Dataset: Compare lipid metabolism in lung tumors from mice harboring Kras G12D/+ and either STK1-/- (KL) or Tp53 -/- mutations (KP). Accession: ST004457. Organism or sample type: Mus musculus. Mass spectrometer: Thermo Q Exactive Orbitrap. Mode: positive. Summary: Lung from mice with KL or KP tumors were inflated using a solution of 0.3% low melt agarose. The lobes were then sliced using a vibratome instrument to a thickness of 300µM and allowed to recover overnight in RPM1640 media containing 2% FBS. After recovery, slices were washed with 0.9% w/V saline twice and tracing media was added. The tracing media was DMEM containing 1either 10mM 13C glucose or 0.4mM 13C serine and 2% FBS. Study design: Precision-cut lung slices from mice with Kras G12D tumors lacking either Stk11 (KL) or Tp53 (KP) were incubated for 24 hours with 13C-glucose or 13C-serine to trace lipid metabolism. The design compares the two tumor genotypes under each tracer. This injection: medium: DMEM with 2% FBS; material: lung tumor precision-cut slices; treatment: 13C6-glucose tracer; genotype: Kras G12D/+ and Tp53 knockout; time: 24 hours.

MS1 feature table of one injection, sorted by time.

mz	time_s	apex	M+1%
654.666	855	2.3e6	-
906.259	855	1.8e6	84
1017.764	855	1.1e6	74
1014.754	855	8.8e5	-
821.674	855	8.7e5	-
818.664	856	1.9e6	73
605.550	856	1.9e6	42
1303.295	856	1.8e6	79
1485.303	856	6.7e5	102
950.801	856	6.2e5	68
622.577	856	2.5e6	52
1325.276	856	1.6e6	79
575.501	856	1.0e6	41
553.519	857	2.6e6	29
686.584	857	2.4e6	46
660.668	857	1.0e6	42
658.661	857	7.1e5	56
822.677	857	5.8e5	-
640.651	857	4.6e5	-
570.545	857	3.1e6	37
707.677	857	2.9e6	45
612.607	857	2.1e6	51
828.683	857	9.0e5	56
662.676	857	8.4e5	54
642.659	857	6.6e5	46
644.666	858	4.8e5	66
890.723	858	2.0e6	-
894.736	859	1.7e6	36
876.659	859	5.9e5	-
866.661	859	5.1e5	-
810.638	859	4.7e5	-
802.632	859	3.2e6	57
847.689	859	2.3e6	54
940.738	859	2.0e6	61
922.770	859	1.4e6	66
891.726	860	1.2e6	49
844.679	860	5.6e6	-
814.713	860	5.3e6	-
943.748	860	2.6e6	55
652.659	860	2.1e6	56
